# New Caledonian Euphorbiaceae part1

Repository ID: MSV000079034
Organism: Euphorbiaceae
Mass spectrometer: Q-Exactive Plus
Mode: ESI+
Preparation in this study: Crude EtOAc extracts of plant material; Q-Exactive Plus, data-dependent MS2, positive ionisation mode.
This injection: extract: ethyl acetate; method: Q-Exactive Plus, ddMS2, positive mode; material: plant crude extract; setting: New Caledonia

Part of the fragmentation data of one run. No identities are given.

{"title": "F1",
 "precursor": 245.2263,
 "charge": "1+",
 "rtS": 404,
 "peak_mz": [81.070, 95.086, 107.086, 109.101, 121.101, 135.117, 149.132, 163.148, 189.164, 245.226],
 "int": [50, 86, 52, 58, 48, 74, 100, 70, 53, 94]}

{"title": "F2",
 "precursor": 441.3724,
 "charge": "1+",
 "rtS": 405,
 "peak_mz": [81.070, 95.086, 107.086, 109.101, 121.101, 123.117, 133.101, 135.117, 137.132, 147.117],
 "int": [54, 73, 41, 51, 47, 100, 39, 43, 39, 40]}

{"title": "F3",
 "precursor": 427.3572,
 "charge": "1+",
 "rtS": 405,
 "peak_mz": [81.070, 95.086, 107.086, 109.101, 119.086, 121.101, 123.117, 161.132, 175.148, 189.164],
 "int": [62, 100, 46, 52, 34, 38, 29, 38, 37, 38]}

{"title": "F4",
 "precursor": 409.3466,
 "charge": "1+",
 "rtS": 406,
 "peak_mz": [81.070, 95.086, 107.086, 109.101, 121.101, 123.117, 135.117, 149.132, 161.133, 163.148],
 "int": [55, 100, 50, 68, 51, 38, 44, 40, 35, 39]}

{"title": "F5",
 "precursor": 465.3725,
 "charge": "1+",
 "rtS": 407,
 "peak_mz": [81.070, 95.086, 107.086, 109.101, 119.086, 121.101, 133.101, 135.117, 147.117, 201.164],
 "int": [48, 100, 58, 78, 47, 61, 54, 43, 44, 47]}

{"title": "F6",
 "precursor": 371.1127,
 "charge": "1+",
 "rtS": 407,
 "peak_mz": [63.901, 79.055, 107.049, 124.052, 161.060, 167.070, 217.049, 218.053, 293.080, 299.091],
 "int": [8, 13, 70, 11, 11, 80, 100, 6, 8, 18]}

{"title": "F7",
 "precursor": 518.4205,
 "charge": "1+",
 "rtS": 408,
 "peak_mz": [95.086, 107.086, 109.102, 121.101, 133.101, 135.117, 149.132, 161.133, 175.148, 189.164],
 "int": [100, 93, 85, 79, 84, 79, 68, 63, 88, 64]}

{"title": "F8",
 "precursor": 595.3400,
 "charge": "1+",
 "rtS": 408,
 "peak_mz": [480.217, 494.235, 495.241, 496.247, 511.272, 512.275, 529.283, 530.286, 531.298, 532.302],
 "int": [20, 6, 30, 21, 67, 12, 100, 18, 46, 8]}

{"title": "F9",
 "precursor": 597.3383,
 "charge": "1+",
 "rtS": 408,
 "peak_mz": [482.214, 496.241, 497.239, 498.244, 512.276, 513.269, 530.286, 531.280, 532.293, 533.295],
 "int": [21, 20, 38, 21, 31, 69, 44, 100, 30, 45]}

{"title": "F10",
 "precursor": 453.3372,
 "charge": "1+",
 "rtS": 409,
 "peak_mz": [95.086, 107.086, 109.102, 119.086, 121.102, 135.117, 147.117, 175.149, 189.164, 203.144],
 "int": [65, 47, 43, 56, 42, 67, 40, 78, 100, 48]}

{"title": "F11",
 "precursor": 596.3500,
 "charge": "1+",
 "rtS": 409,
 "peak_mz": [480.218, 495.241, 496.247, 511.273, 512.276, 513.268, 529.284, 530.287, 531.292, 532.303],
 "int": [22, 33, 32, 63, 36, 32, 100, 55, 67, 25]}

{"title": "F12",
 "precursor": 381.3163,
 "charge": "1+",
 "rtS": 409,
 "peak_mz": [81.071, 95.086, 107.086, 109.102, 121.102, 133.101, 135.117, 161.133, 175.148, 189.164],
 "int": [77, 100, 74, 62, 68, 65, 64, 78, 63, 58]}

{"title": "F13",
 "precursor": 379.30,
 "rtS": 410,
 "peak_mz": [95.086, 107.086, 121.102, 133.101, 147.117, 157.101, 159.117, 161.133, 227.180, 379.300],
 "int": [33, 30, 47, 32, 33, 34, 100, 42, 38, 60]}

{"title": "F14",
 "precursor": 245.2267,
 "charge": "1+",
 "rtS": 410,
 "peak_mz": [81.071, 93.070, 95.086, 107.086, 109.102, 121.101, 135.117, 149.133, 163.148, 245.227],
 "int": [61, 38, 100, 53, 56, 61, 95, 96, 38, 59]}

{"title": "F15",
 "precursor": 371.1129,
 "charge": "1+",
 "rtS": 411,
 "peak_mz": [79.055, 107.049, 124.052, 161.060, 167.070, 217.050, 265.086, 293.081, 299.091, 325.107],
 "int": [13, 75, 11, 11, 88, 100, 9, 13, 18, 7]}

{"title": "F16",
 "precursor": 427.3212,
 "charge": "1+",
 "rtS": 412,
 "peak_mz": [81.070, 85.065, 95.086, 107.086, 109.101, 121.101, 133.101, 135.117, 147.117, 149.132],
 "int": [61, 62, 100, 56, 68, 77, 66, 60, 61, 50]}

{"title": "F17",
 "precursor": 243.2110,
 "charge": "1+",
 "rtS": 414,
 "peak_mz": [95.086, 107.086, 119.086, 121.101, 133.101, 147.117, 159.117, 173.133, 187.148, 243.211],
 "int": [25, 21, 27, 22, 20, 20, 20, 24, 23, 100]}

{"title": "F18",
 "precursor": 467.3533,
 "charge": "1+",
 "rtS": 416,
 "peak_mz": [95.086, 107.086, 109.102, 121.102, 133.101, 135.117, 147.117, 159.117, 161.133, 201.164],
 "int": [100, 77, 72, 86, 82, 80, 91, 78, 98, 99]}

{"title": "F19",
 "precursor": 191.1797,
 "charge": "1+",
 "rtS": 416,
 "peak_mz": [69.071, 93.070, 95.086, 107.086, 109.102, 121.102, 135.117, 147.117, 149.133, 191.180],
 "int": [32, 32, 78, 61, 52, 100, 90, 33, 38, 93]}

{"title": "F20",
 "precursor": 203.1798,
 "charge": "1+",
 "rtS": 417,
 "peak_mz": [95.086, 105.070, 107.086, 109.102, 119.086, 121.102, 133.102, 147.117, 161.133, 203.180],
 "int": [39, 22, 27, 29, 25, 28, 33, 64, 22, 100]}

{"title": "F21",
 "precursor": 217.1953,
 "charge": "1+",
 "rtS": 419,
 "peak_mz": [81.071, 95.086, 107.086, 109.102, 121.102, 133.101, 135.117, 147.117, 161.133, 217.196],
 "int": [29, 45, 31, 42, 42, 24, 36, 38, 54, 100]}

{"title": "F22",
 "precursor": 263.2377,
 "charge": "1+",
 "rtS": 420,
 "peak_mz": [67.055, 69.071, 81.071, 83.086, 93.071, 95.086, 109.102, 121.102, 123.117, 133.102],
 "int": [74, 24, 100, 20, 22, 97, 58, 22, 26, 20]}

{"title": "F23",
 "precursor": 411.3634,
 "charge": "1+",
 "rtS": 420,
 "peak_mz": [81.071, 95.086, 107.086, 109.102, 121.102, 135.117, 149.133, 161.133, 163.148, 189.164],
 "int": [38, 100, 64, 47, 60, 41, 46, 29, 82, 39]}

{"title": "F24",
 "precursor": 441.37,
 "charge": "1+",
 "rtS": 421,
 "peak_mz": [81.070, 95.086, 107.086, 109.102, 121.102, 123.117, 133.101, 135.117, 147.117, 175.148],
 "int": [100, 96, 70, 72, 88, 51, 71, 60, 49, 54]}

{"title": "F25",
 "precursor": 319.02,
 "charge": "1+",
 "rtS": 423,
 "peak_mz": [118.042, 135.044, 155.000, 182.995, 192.979, 210.990, 211.993, 224.969, 229.001, 234.006],
 "int": [5, 2, 3, 6, 11, 100, 6, 5, 9, 12]}

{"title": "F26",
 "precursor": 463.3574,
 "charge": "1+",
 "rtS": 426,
 "peak_mz": [95.086, 107.086, 109.101, 119.086, 121.101, 133.101, 145.101, 159.117, 201.164, 215.179],
 "int": [89, 61, 73, 55, 62, 68, 63, 65, 100, 58]}

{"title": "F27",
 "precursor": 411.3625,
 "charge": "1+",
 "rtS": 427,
 "peak_mz": [81.070, 95.086, 107.086, 109.101, 121.101, 123.117, 133.101, 135.117, 149.132, 161.132],
 "int": [51, 100, 54, 68, 60, 47, 43, 61, 39, 39]}

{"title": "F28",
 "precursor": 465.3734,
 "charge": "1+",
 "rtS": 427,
 "peak_mz": [81.070, 95.086, 107.086, 109.102, 119.086, 121.101, 133.101, 135.117, 145.101, 147.117],
 "int": [58, 100, 73, 80, 56, 75, 81, 57, 57, 58]}

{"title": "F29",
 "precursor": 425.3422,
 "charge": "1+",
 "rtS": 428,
 "peak_mz": [81.070, 95.086, 107.086, 109.101, 121.101, 123.117, 133.101, 135.117, 147.117, 161.132],
 "int": [60, 100, 47, 63, 59, 50, 42, 50, 42, 44]}

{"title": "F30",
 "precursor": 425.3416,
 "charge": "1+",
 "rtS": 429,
 "peak_mz": [81.070, 95.086, 107.086, 109.101, 121.101, 133.101, 135.117, 147.117, 149.132, 161.132],
 "int": [63, 100, 56, 69, 70, 55, 59, 52, 43, 57]}

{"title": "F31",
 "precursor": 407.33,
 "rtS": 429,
 "peak_mz": [81.070, 95.086, 107.086, 109.101, 121.101, 133.101, 135.117, 147.117, 161.133, 187.148],
 "int": [53, 100, 51, 71, 58, 50, 56, 48, 47, 62]}

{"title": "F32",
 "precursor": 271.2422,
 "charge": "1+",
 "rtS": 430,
 "peak_mz": [81.070, 95.086, 109.101, 121.101, 135.117, 147.117, 149.132, 161.132, 175.148, 271.242],
 "int": [31, 50, 45, 31, 30, 28, 34, 41, 34, 100]}

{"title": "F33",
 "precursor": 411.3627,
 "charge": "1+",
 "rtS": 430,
 "peak_mz": [69.071, 81.070, 95.086, 107.086, 109.101, 121.101, 123.117, 135.117, 189.164, 229.195],
 "int": [53, 65, 100, 50, 83, 63, 40, 63, 43, 45]}

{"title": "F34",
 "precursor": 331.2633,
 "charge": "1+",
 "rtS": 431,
 "peak_mz": [81.070, 95.086, 107.086, 109.101, 121.101, 123.117, 135.117, 149.132, 161.132, 163.148],
 "int": [30, 40, 46, 40, 30, 31, 27, 69, 23, 100]}

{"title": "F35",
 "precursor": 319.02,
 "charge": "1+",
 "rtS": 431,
 "peak_mz": [118.042, 135.044, 155.000, 182.995, 192.979, 210.990, 211.994, 224.969, 229.001, 234.006],
 "int": [3, 3, 3, 6, 12, 100, 5, 5, 8, 13]}

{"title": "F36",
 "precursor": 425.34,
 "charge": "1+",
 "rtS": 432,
 "peak_mz": [81.070, 95.086, 107.086, 109.102, 119.086, 121.101, 123.117, 133.101, 135.117, 161.133],
 "int": [61, 100, 51, 66, 48, 67, 49, 52, 56, 43]}

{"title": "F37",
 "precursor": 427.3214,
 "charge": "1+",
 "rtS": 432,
 "peak_mz": [69.071, 81.071, 83.086, 95.086, 107.086, 109.102, 121.102, 123.117, 135.117, 149.133],
 "int": [74, 76, 35, 100, 59, 72, 58, 40, 63, 44]}

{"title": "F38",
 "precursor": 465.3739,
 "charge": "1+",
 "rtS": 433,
 "peak_mz": [81.071, 95.086, 107.086, 109.102, 121.102, 133.101, 135.117, 145.101, 147.117, 201.164],
 "int": [67, 100, 80, 87, 88, 78, 65, 65, 64, 66]}

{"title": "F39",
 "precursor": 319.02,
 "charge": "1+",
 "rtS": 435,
 "peak_mz": [118.042, 135.044, 155.000, 182.995, 192.979, 210.990, 211.993, 224.969, 229.001, 234.006],
 "int": [4, 2, 3, 6, 10, 100, 5, 4, 7, 11]}

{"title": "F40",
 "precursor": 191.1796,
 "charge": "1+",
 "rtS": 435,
 "peak_mz": [69.071, 83.086, 93.070, 95.086, 107.086, 109.102, 121.101, 135.117, 149.133, 191.180],
 "int": [40, 22, 32, 81, 62, 54, 100, 91, 24, 90]}

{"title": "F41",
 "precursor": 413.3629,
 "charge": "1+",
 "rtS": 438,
 "peak_mz": [55.055, 57.034, 57.071, 69.070, 71.086, 81.070, 83.086, 85.102, 95.086, 97.102],
 "int": [46, 34, 94, 100, 63, 44, 83, 33, 48, 66]}

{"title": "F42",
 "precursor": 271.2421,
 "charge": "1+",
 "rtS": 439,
 "peak_mz": [81.070, 95.086, 107.086, 109.101, 121.101, 135.117, 149.132, 161.132, 215.179, 271.242],
 "int": [34, 56, 34, 54, 45, 46, 30, 33, 36, 100]}

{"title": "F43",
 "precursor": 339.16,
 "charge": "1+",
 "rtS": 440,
 "peak_mz": [159.011, 169.032, 171.012, 172.991, 176.986, 187.006, 189.006, 191.001, 205.017, 227.037],
 "int": [23, 18, 21, 24, 57, 37, 18, 100, 22, 17]}

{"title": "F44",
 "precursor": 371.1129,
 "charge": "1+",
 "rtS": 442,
 "peak_mz": [131.049, 167.070, 192.078, 247.075, 265.086, 293.081, 307.060, 308.066, 321.076, 339.086],
 "int": [25, 30, 24, 24, 20, 34, 100, 22, 36, 32]}

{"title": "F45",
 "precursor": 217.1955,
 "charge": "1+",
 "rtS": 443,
 "peak_mz": [81.071, 95.086, 107.086, 109.102, 121.102, 133.101, 135.117, 147.117, 161.133, 217.195],
 "int": [33, 52, 34, 50, 55, 25, 42, 42, 56, 100]}

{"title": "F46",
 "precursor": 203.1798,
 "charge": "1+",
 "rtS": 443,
 "peak_mz": [95.086, 105.070, 107.086, 109.101, 119.086, 121.101, 133.101, 147.117, 161.132, 203.179],
 "int": [45, 18, 28, 31, 22, 34, 37, 58, 23, 100]}

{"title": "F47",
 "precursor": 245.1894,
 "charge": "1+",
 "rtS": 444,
 "peak_mz": [81.070, 95.086, 107.086, 109.101, 121.101, 133.101, 171.116, 185.132, 227.179, 245.190],
 "int": [24, 38, 29, 24, 34, 31, 37, 32, 100, 57]}

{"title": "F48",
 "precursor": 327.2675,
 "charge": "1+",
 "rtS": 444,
 "peak_mz": [81.070, 93.070, 95.086, 107.086, 109.101, 121.101, 133.101, 135.117, 201.163, 309.257],
 "int": [20, 30, 70, 38, 53, 100, 20, 24, 29, 20]}

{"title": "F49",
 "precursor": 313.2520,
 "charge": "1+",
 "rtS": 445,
 "peak_mz": [57.070, 71.086, 81.070, 95.086, 107.086, 109.101, 121.101, 135.116, 295.241, 313.250],
 "int": [72, 64, 55, 100, 69, 58, 40, 40, 73, 43]}

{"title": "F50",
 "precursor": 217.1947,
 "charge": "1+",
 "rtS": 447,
 "peak_mz": [81.070, 95.086, 107.086, 109.101, 121.101, 133.101, 135.117, 147.117, 161.132, 217.195],
 "int": [30, 50, 41, 51, 49, 27, 44, 44, 60, 100]}

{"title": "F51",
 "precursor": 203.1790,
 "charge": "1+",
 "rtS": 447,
 "peak_mz": [95.086, 105.070, 107.086, 109.101, 119.085, 121.101, 133.101, 147.116, 161.132, 203.179],
 "int": [43, 18, 27, 29, 23, 33, 36, 61, 19, 100]}

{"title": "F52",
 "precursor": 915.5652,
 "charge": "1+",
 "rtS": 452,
 "peak_mz": [521.261, 531.240, 548.242, 549.250, 550.253, 577.245, 593.275, 608.263, 609.271, 610.274],
 "int": [5, 4, 11, 100, 21, 17, 5, 12, 41, 8]}

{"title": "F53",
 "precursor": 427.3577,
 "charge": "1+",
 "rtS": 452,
 "peak_mz": [81.070, 95.086, 107.086, 109.101, 121.101, 133.101, 135.117, 147.117, 175.148, 177.164],
 "int": [61, 100, 64, 66, 87, 41, 77, 37, 53, 85]}

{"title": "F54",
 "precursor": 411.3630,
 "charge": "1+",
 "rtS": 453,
 "peak_mz": [81.070, 95.086, 107.086, 109.102, 119.086, 121.101, 135.117, 161.133, 163.148, 189.164],
 "int": [55, 100, 43, 51, 37, 42, 28, 30, 30, 42]}

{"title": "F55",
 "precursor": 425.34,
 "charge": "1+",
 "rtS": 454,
 "peak_mz": [81.071, 95.086, 107.086, 109.102, 121.102, 123.117, 133.102, 135.117, 137.133, 147.117],
 "int": [58, 100, 44, 71, 51, 43, 39, 43, 39, 38]}

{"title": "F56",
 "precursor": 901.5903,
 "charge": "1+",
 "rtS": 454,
 "peak_mz": [499.214, 545.219, 560.243, 561.251, 562.256, 563.268, 573.257, 577.284, 622.282, 623.288],
 "int": [15, 50, 42, 100, 22, 56, 24, 22, 16, 36]}

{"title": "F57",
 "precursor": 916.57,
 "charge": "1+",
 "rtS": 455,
 "peak_mz": [521.262, 548.242, 549.250, 550.253, 551.255, 577.245, 578.248, 608.264, 609.270, 610.274],
 "int": [5, 10, 100, 51, 6, 15, 8, 12, 39, 21]}

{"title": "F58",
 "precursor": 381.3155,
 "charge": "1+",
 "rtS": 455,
 "peak_mz": [81.070, 95.086, 107.086, 109.101, 121.101, 133.101, 147.117, 161.132, 163.148, 175.148],
 "int": [82, 100, 92, 89, 85, 92, 64, 90, 83, 90]}

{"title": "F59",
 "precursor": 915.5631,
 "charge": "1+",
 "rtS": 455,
 "peak_mz": [476.218, 521.261, 548.242, 549.250, 550.253, 577.245, 593.277, 608.264, 609.271, 610.275],
 "int": [4, 5, 9, 100, 19, 16, 4, 11, 37, 7]}

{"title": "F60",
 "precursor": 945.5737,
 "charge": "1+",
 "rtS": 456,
 "peak_mz": [491.204, 502.236, 503.244, 547.234, 548.240, 563.267, 579.261, 589.245, 606.248, 607.255],
 "int": [27, 57, 25, 48, 25, 39, 88, 44, 26, 100]}

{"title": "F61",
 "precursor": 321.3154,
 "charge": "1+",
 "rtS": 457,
 "peak_mz": [55.055, 57.071, 67.055, 69.071, 81.070, 83.086, 95.086, 97.102, 109.101, 121.101],
 "int": [40, 45, 39, 100, 70, 83, 80, 74, 49, 39]}

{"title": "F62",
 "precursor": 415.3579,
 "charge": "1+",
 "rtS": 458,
 "peak_mz": [69.071, 81.070, 83.086, 95.086, 97.065, 97.102, 109.065, 109.102, 121.102, 151.075],
 "int": [34, 17, 17, 22, 100, 21, 86, 14, 13, 21]}

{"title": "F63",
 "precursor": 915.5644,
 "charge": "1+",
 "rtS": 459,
 "peak_mz": [476.219, 521.264, 548.243, 549.250, 550.253, 577.245, 593.280, 608.264, 609.271, 610.275],
 "int": [4, 5, 9, 100, 20, 16, 4, 12, 37, 9]}

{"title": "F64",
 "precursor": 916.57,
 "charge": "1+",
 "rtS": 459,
 "peak_mz": [476.220, 548.242, 549.250, 550.253, 551.256, 577.245, 578.249, 608.263, 609.270, 610.274],
 "int": [5, 10, 100, 49, 5, 16, 9, 11, 40, 20]}

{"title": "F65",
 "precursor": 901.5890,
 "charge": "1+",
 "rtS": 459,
 "peak_mz": [517.226, 545.218, 560.242, 561.250, 562.255, 563.267, 573.255, 577.283, 622.280, 623.287],
 "int": [13, 55, 37, 100, 21, 53, 25, 22, 17, 37]}

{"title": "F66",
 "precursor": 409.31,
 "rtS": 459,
 "peak_mz": [69.071, 81.071, 83.086, 95.086, 109.102, 121.102, 123.117, 135.117, 137.133, 284.178],
 "int": [100, 56, 36, 87, 65, 32, 36, 29, 42, 54]}

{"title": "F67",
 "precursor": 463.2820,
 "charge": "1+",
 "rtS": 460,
 "peak_mz": [63.968, 69.070, 95.086, 131.047, 145.028, 177.055, 178.059, 355.224, 356.228, 463.281],
 "int": [8, 3, 3, 6, 23, 65, 4, 86, 12, 100]}

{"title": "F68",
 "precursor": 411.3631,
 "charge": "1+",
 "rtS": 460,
 "peak_mz": [69.071, 81.070, 95.086, 107.086, 109.102, 121.101, 123.117, 135.117, 137.133, 149.133],
 "int": [42, 62, 100, 44, 68, 56, 38, 46, 31, 35]}

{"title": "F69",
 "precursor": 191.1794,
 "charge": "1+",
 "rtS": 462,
 "peak_mz": [69.070, 81.070, 93.070, 95.086, 107.086, 109.101, 121.101, 135.117, 149.133, 191.179],
 "int": [33, 20, 35, 86, 65, 57, 95, 91, 24, 100]}

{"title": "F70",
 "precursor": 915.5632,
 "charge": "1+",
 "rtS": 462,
 "peak_mz": [476.218, 521.260, 548.243, 549.251, 550.254, 577.245, 593.277, 608.264, 609.271, 610.275],
 "int": [4, 5, 10, 100, 21, 16, 5, 12, 41, 8]}

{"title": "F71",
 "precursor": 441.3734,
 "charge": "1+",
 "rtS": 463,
 "peak_mz": [81.070, 95.086, 107.086, 109.101, 121.101, 123.117, 133.101, 135.117, 137.132, 147.117],
 "int": [60, 100, 52, 82, 61, 40, 35, 50, 40, 36]}

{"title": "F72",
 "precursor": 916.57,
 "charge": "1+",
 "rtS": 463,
 "peak_mz": [548.242, 549.250, 550.253, 551.258, 577.245, 578.249, 593.278, 608.263, 609.270, 610.274],
 "int": [9, 100, 52, 6, 15, 9, 5, 11, 37, 20]}

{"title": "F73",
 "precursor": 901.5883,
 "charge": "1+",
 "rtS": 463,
 "peak_mz": [491.246, 545.217, 560.242, 561.250, 562.254, 563.267, 573.254, 577.282, 622.280, 623.286],
 "int": [13, 53, 38, 100, 22, 55, 28, 24, 16, 40]}

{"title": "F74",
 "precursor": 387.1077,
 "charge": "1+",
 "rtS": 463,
 "peak_mz": [147.044, 148.052, 167.070, 176.047, 177.055, 181.049, 187.039, 191.034, 205.050, 215.034],
 "int": [30, 24, 30, 24, 54, 19, 26, 34, 100, 27]}

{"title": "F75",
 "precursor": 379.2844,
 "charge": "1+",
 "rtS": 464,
 "peak_mz": [93.070, 105.070, 107.086, 119.086, 121.065, 133.101, 135.117, 161.096, 179.107, 180.110],
 "int": [21, 5, 43, 5, 13, 53, 20, 50, 100, 6]}

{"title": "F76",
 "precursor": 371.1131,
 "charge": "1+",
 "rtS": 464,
 "peak_mz": [79.055, 107.049, 124.052, 161.060, 167.070, 192.078, 217.050, 231.174, 293.080, 299.092],
 "int": [15, 75, 11, 12, 85, 11, 100, 7, 7, 18]}

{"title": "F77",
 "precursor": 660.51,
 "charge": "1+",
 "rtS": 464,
 "peak_mz": [81.070, 83.011, 95.086, 191.104, 251.125, 252.129],
 "int": [2, 53, 2, 12, 100, 16]}

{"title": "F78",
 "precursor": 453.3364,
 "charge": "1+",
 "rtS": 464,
 "peak_mz": [81.070, 95.086, 107.086, 109.101, 119.086, 121.101, 133.101, 147.117, 187.037, 189.164],
 "int": [56, 100, 59, 42, 62, 49, 58, 40, 58, 42]}

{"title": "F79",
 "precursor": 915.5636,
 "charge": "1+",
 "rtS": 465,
 "peak_mz": [476.219, 521.262, 548.243, 549.250, 550.254, 577.245, 608.263, 609.271, 610.275, 637.267],
 "int": [4, 4, 9, 100, 19, 17, 11, 41, 8, 4]}

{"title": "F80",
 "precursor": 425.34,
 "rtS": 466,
 "peak_mz": [81.070, 95.086, 107.086, 109.101, 121.101, 123.117, 135.117, 149.133, 161.133, 175.148],
 "int": [58, 100, 54, 89, 73, 63, 73, 50, 48, 52]}

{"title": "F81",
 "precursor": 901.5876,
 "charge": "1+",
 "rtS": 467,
 "peak_mz": [517.212, 545.218, 560.242, 561.250, 562.255, 563.268, 573.255, 577.284, 622.281, 623.288],
 "int": [13, 52, 32, 100, 20, 53, 24, 19, 15, 33]}

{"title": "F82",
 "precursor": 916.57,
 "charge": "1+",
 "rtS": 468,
 "peak_mz": [476.217, 548.242, 549.250, 550.253, 551.255, 577.245, 578.248, 608.263, 609.270, 610.273],
 "int": [5, 10, 100, 52, 5, 15, 8, 9, 42, 19]}

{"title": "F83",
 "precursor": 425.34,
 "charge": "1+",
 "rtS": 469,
 "peak_mz": [81.071, 95.086, 107.086, 109.102, 121.102, 123.117, 133.102, 135.117, 149.133, 161.133],
 "int": [63, 100, 50, 76, 67, 53, 44, 54, 39, 40]}

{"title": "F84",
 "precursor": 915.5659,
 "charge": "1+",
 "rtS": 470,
 "peak_mz": [476.223, 521.264, 531.243, 548.245, 549.253, 550.256, 577.248, 608.267, 609.273, 610.277],
 "int": [5, 5, 5, 10, 100, 19, 16, 13, 37, 8]}

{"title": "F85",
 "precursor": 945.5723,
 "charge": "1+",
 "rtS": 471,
 "peak_mz": [491.203, 502.236, 503.242, 547.233, 548.238, 563.266, 579.260, 589.243, 606.247, 607.254],
 "int": [32, 68, 29, 54, 26, 34, 76, 47, 25, 100]}

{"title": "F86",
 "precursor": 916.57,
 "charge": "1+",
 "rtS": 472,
 "peak_mz": [476.219, 548.242, 549.250, 550.254, 551.258, 577.246, 578.249, 608.264, 609.271, 610.275],
 "int": [5, 8, 100, 52, 5, 14, 10, 12, 41, 21]}

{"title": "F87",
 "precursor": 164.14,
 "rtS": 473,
 "peak_mz": [72.938, 90.948, 99.948, 107.086, 113.964, 115.943, 131.049, 131.974, 133.954, 164.143],
 "int": [18, 6, 2, 2, 68, 2, 2, 17, 2, 100]}

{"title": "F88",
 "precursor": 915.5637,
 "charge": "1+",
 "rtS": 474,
 "peak_mz": [521.260, 531.239, 548.241, 549.249, 550.252, 577.244, 608.262, 609.270, 610.275, 637.264],
 "int": [5, 5, 10, 100, 22, 18, 13, 36, 7, 4]}

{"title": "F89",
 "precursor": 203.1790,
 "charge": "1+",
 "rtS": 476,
 "peak_mz": [81.070, 95.086, 107.086, 109.101, 119.085, 121.101, 133.101, 147.117, 161.132, 203.179],
 "int": [19, 56, 34, 33, 28, 18, 31, 54, 25, 100]}

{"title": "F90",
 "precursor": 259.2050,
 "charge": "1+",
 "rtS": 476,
 "peak_mz": [95.086, 107.086, 109.101, 121.101, 135.117, 161.132, 173.132, 189.127, 241.195, 259.205],
 "int": [40, 44, 37, 46, 36, 34, 79, 63, 51, 100]}

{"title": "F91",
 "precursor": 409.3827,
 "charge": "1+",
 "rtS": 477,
 "peak_mz": [69.070, 81.070, 95.086, 107.086, 109.101, 121.101, 123.117, 135.117, 137.132, 149.132],
 "int": [22, 55, 100, 24, 65, 28, 34, 28, 52, 29]}

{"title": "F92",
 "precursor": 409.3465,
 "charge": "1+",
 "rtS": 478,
 "peak_mz": [81.070, 95.086, 107.086, 109.101, 121.101, 123.117, 135.117, 137.132, 149.132, 189.164],
 "int": [48, 100, 33, 74, 46, 35, 32, 44, 29, 26]}

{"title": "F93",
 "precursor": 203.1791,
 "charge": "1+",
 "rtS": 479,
 "peak_mz": [81.070, 95.086, 105.070, 107.086, 109.101, 119.085, 133.101, 147.117, 161.132, 203.179],
 "int": [27, 62, 18, 39, 35, 20, 26, 55, 19, 100]}

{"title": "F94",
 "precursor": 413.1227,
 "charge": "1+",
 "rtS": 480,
 "peak_mz": [95.086, 132.057, 160.052, 161.059, 167.070, 177.054, 180.078, 191.070, 192.078, 199.039],
 "int": [12, 17, 23, 12, 12, 11, 14, 18, 100, 39]}

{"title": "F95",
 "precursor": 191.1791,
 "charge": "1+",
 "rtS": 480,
 "peak_mz": [69.070, 81.070, 93.070, 95.086, 107.086, 109.101, 121.101, 135.117, 149.132, 191.179],
 "int": [37, 28, 36, 90, 79, 62, 100, 100, 35, 87]}

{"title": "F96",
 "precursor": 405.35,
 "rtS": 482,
 "peak_mz": [81.071, 95.087, 107.087, 109.102, 121.102, 123.118, 133.102, 201.166, 267.213, 405.355],
 "int": [29, 56, 32, 48, 43, 29, 29, 26, 33, 100]}

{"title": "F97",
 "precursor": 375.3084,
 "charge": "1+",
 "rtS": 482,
 "peak_mz": [69.071, 83.087, 157.103, 209.134, 223.150, 235.150, 249.166, 250.173, 251.181, 375.308],
 "int": [100, 24, 19, 17, 19, 20, 55, 41, 27, 42]}

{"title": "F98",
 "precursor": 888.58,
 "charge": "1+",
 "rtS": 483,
 "peak_mz": [475.214, 476.219, 531.241, 532.244, 549.251, 550.254, 591.262, 592.265, 609.272, 610.276],
 "int": [49, 38, 51, 29, 39, 19, 43, 26, 100, 59]}

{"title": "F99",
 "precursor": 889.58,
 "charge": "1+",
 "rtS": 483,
 "peak_mz": [475.214, 476.218, 477.223, 531.241, 532.244, 550.254, 592.265, 609.272, 610.276, 611.278],
 "int": [29, 53, 24, 27, 50, 35, 44, 52, 100, 37]}

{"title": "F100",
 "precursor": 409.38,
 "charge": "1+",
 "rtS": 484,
 "peak_mz": [69.071, 81.071, 95.087, 96.090, 107.087, 109.102, 121.102, 123.118, 135.118, 137.134],
 "int": [48, 59, 100, 31, 48, 74, 53, 44, 40, 35]}

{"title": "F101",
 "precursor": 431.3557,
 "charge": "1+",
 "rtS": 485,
 "peak_mz": [57.071, 69.071, 71.087, 95.087, 151.076, 165.056, 165.092, 167.072, 193.088, 207.104],
 "int": [34, 20, 29, 14, 31, 14, 47, 100, 13, 13]}

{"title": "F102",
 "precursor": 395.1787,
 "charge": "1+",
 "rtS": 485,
 "peak_mz": [69.071, 81.071, 95.087, 98.098, 109.102, 145.102, 147.118, 159.118, 182.156, 311.120],
 "int": [7, 7, 5, 100, 5, 6, 5, 6, 16, 51]}

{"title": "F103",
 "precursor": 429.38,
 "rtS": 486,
 "peak_mz": [57.071, 71.087, 95.087, 149.098, 163.113, 164.085, 165.093, 177.093, 191.108, 205.124],
 "int": [17, 13, 11, 10, 13, 15, 100, 13, 15, 15]}

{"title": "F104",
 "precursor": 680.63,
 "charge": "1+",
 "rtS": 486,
 "peak_mz": [69.071, 81.071, 93.071, 95.087, 107.087, 109.102, 121.102, 123.118, 135.118, 149.134],
 "int": [32, 100, 32, 92, 49, 65, 52, 38, 40, 35]}

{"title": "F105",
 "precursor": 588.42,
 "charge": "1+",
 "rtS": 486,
 "peak_mz": [81.071, 95.087, 107.087, 109.103, 121.103, 123.118, 135.118, 163.040, 175.150, 189.166],
 "int": [28, 53, 39, 50, 49, 29, 32, 100, 25, 31]}

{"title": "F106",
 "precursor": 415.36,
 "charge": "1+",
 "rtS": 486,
 "peak_mz": [57.071, 71.087, 81.071, 95.087, 149.098, 150.069, 151.077, 163.077, 177.093, 191.108],
 "int": [15, 11, 8, 10, 10, 26, 100, 8, 17, 26]}

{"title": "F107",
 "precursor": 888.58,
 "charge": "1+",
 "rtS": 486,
 "peak_mz": [475.215, 476.220, 531.242, 532.246, 549.253, 550.256, 591.263, 592.266, 609.274, 610.277],
 "int": [45, 38, 51, 29, 35, 20, 35, 22, 100, 55]}

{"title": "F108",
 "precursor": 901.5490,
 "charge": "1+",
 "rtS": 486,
 "peak_mz": [499.215, 517.224, 529.226, 535.237, 545.221, 546.223, 561.254, 573.215, 605.242, 623.286],
 "int": [24, 28, 24, 10, 100, 19, 19, 29, 17, 10]}

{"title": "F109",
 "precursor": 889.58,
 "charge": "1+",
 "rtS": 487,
 "peak_mz": [475.213, 476.217, 477.223, 531.240, 532.243, 550.254, 592.264, 609.271, 610.275, 611.278],
 "int": [30, 51, 24, 28, 52, 36, 38, 51, 100, 36]}

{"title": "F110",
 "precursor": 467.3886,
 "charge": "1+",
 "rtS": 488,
 "peak_mz": [57.071, 81.070, 95.086, 107.086, 109.101, 121.101, 123.117, 133.101, 135.117, 137.133],
 "int": [18, 73, 100, 25, 43, 25, 39, 21, 21, 71]}

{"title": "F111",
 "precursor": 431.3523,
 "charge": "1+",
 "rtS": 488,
 "peak_mz": [57.071, 69.070, 71.086, 83.086, 85.102, 95.086, 151.075, 165.091, 167.070, 311.294],
 "int": [35, 18, 28, 17, 18, 15, 34, 49, 100, 20]}

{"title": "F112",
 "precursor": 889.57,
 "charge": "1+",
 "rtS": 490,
 "peak_mz": [475.213, 476.217, 477.222, 531.240, 532.243, 550.253, 592.264, 609.271, 610.274, 611.277],
 "int": [28, 54, 27, 28, 50, 37, 35, 50, 100, 33]}

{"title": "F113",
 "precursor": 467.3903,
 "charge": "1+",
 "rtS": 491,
 "peak_mz": [67.055, 81.071, 95.086, 107.086, 109.102, 121.101, 123.117, 133.101, 135.117, 137.133],
 "int": [26, 77, 100, 29, 62, 30, 37, 25, 26, 84]}

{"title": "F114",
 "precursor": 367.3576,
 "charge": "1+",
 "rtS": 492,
 "peak_mz": [57.071, 69.071, 71.086, 81.070, 83.086, 85.102, 95.086, 97.102, 121.101, 135.117],
 "int": [100, 70, 72, 54, 57, 42, 59, 50, 43, 35]}

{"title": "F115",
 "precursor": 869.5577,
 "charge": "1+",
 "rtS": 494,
 "peak_mz": [81.070, 459.218, 460.224, 461.231, 519.240, 533.255, 534.258, 592.268, 593.276, 594.279],
 "int": [4, 11, 7, 4, 5, 97, 20, 27, 100, 20]}

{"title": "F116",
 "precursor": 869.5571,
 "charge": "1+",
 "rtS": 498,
 "peak_mz": [459.217, 460.223, 461.234, 492.252, 519.239, 533.255, 534.258, 592.268, 593.275, 594.279],
 "int": [11, 7, 3, 3, 5, 98, 20, 28, 100, 20]}

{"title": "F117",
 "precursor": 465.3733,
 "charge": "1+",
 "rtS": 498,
 "peak_mz": [81.070, 95.086, 107.086, 109.101, 119.086, 121.101, 133.101, 135.117, 177.164, 189.164],
 "int": [47, 100, 73, 60, 34, 85, 48, 39, 41, 42]}

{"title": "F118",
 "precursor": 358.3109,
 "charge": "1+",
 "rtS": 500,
 "peak_mz": [95.086, 114.092, 121.101, 135.117, 149.133, 286.253, 328.300, 330.316, 331.319, 358.311],
 "int": [16, 44, 7, 9, 11, 6, 19, 39, 5, 100]}
